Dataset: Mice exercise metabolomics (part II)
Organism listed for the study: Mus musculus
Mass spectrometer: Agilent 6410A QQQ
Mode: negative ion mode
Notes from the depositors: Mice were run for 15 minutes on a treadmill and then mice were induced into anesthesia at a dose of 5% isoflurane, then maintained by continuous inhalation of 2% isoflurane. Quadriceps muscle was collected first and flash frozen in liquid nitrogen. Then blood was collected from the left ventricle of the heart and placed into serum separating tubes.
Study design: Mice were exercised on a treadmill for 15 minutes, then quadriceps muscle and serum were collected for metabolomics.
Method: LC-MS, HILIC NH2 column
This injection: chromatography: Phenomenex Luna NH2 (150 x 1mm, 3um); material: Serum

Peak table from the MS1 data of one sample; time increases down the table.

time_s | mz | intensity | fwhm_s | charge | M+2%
139 | 819.564 | 2.7e3 | 9 | - | -
139 | 423.140 | 1.3e3 | 17 | - | -
139 | 249.038 | 1.0e3 | 24 | - | -
139 | 205.106 | 9.6e2 | 19 | - | -
139 | 163.061 | 9.4e2 | 21 | - | -
140 | 793.549 | 2.3e3 | 9 | - | -
141 | 393.277 | 1.1e3 | 7 | - | -
141 | 144.059 | 1.1e3 | 16 | - | -
141 | 404.295 | 1.0e3 | 12 | - | -
142 | 313.086 | 1.7e3 | 10 | - | -
142 | 134.895 | 1.5e3 | 15 | - | -
142 | 249.035 | 1.1e3 | 9 | - | -
142 | 199.168 | 1.1e3 | 22 | - | -
143 | 793.541 | 2.7e3 | 5 | - | -
143 | 437.273 | 1.2e3 | 19 | - | -
143 | 814.521 | 1.1e3 | 10 | 1 | -
144 | 211.135 | 1.6e3 | 11 | - | -
144 | 770.532 | 1.1e3 | 16 | - | -
146 | 115.077 | 2.7e3 | 25 | - | -
146 | 390.820 | 8.9e2 | 8 | - | -
146 | 354.856 | 8.5e2 | 34 | - | -
147 | 982.993 | 3.3e3 | 17 | 1 | -
147 | 143.107 | 2.9e3 | 29 | - | -
147 | 229.048 | 1.9e3 | 16 | - | -
147 | 129.091 | 1.7e3 | 18 | - | -
147 | 1033.988 | 1.5e3 | 22 | 1 | -
147 | 236.180 | 1.5e3 | 8 | - | -
147 | 388.822 | 1.4e3 | 22 | - | -
147 | 277.059 | 1.4e3 | 17 | - | -
147 | 352.857 | 1.3e3 | 24 | - | -
147 | 437.262 | 1.1e3 | 6 | - | -
147 | 1031.981 | 1.0e3 | 17 | 1 | -
147 | 806.988 | 9.7e2 | 58 | - | -
147 | 727.992 | 9.6e2 | 18 | - | -
147 | 116.929 | 8.7e2 | 11 | - | -
148 | 487.379 | 2.2e3 | 6 | - | -
148 | 683.591 | 1.2e3 | 7 | - | -
148 | 855.977 | 1.2e3 | 20 | - | -
149 | 374.300 | 1.2e3 | 25 | - | -
149 | 271.157 | 1.2e3 | 7 | - | -
149 | 629.496 | 1.0e3 | 21 | - | -
149 | 373.307 | 9.2e2 | 17 | - | -
150 | 233.154 | 3.7e3 | 4 | - | -
150 | 824.554 | 2.9e3 | 6 | 1 | -
150 | 830.589 | 2.2e3 | 7 | - | -
150 | 809.663 | 2.1e3 | 5 | - | -
150 | 829.567 | 1.3e3 | 5 | - | -
151 | 480.310 | 4.2e3 | 5 | - | -
151 | 849.610 | 3.4e3 | 7 | - | -
151 | 552.321 | 3.2e3 | 5 | 1 | -
151 | 878.591 | 3.2e3 | 5 | 1 | 74
151 | 584.360 | 2.6e3 | 5 | - | -
151 | 409.238 | 2.5e3 | 5 | - | -
151 | 581.358 | 2.1e3 | 5 | - | -
151 | 876.588 | 1.6e3 | 5 | - | -
151 | 823.574 | 1.6e3 | 8 | - | -
151 | 630.344 | 1.4e3 | 4 | - | -
151 | 644.504 | 1.3e3 | 4 | - | -
151 | 481.305 | 1.3e3 | 8 | - | -
151 | 560.328 | 1.3e3 | 5 | - | -
151 | 900.517 | 1.0e3 | 6 | - | -
152 | 800.554 | 3.1e3 | 9 | - | -
152 | 737.533 | 2.3e3 | 5 | - | -
152 | 689.465 | 1.1e3 | 4 | - | -
153 | 798.542 | 2.0e3 | 6 | - | -
153 | 277.059 | 1.5e3 | 13 | - | -
153 | 241.082 | 1.2e3 | 17 | - | -
154 | 809.502 | 2.3e3 | 5 | - | -
154 | 303.230 | 1.3e3 | 8 | - | -
155 | 758.510 | 3.6e3 | 4 | - | -
155 | 732.499 | 3.2e3 | 6 | 1 | -
155 | 134.049 | 1.2e3 | 6 | - | -
156 | 848.497 | 2.0e3 | 4 | - | -
156 | 329.245 | 1.4e3 | 8 | - | -
156 | 846.487 | 1.3e3 | 5 | - | -
156 | 303.234 | 1.0e3 | 7 | - | -
157 | 688.494 | 2.3e3 | 6 | 1 | -
157 | 712.507 | 2.1e3 | 6 | - | -
157 | 690.508 | 1.6e3 | 8 | 1 | -
157 | 672.498 | 1.3e3 | 6 | - | -
158 | 674.516 | 1.2e3 | 7 | - | -
159 | 892.612 | 1.9e3 | 10 | - | -
160 | 894.616 | 8.7e2 | 7 | - | -
160 | 870.590 | 8.7e2 | 4 | - | -
161 | 848.511 | 2.0e3 | 4 | - | -
161 | 163.063 | 1.1e3 | 6 | - | -
161 | 227.070 | 1.0e3 | 20 | - | -
162 | 602.310 | 1.6e3 | 18 | 1 | -
163 | 154.947 | 1.9e3 | 12 | - | -
163 | 231.044 | 1.0e3 | 26 | - | -
165 | 154.948 | 1.8e3 | 57 | - | -
165 | 263.049 | 1.4e3 | 31 | - | -
165 | 585.333 | 1.3e3 | 8 | - | -
165 | 794.950 | 1.2e3 | 28 | - | -
165 | 498.930 | 1.0e3 | 5 | - | -
166 | 172.959 | 3.1e3 | 64 | - | -
166 | 112.053 | 2.8e3 | 25 | - | -
166 | 653.469 | 1.9e3 | 6 | - | -
166 | 697.487 | 9.5e2 | 15 | - | -
167 | 121.037 | 1.6e3 | 14 | - | -
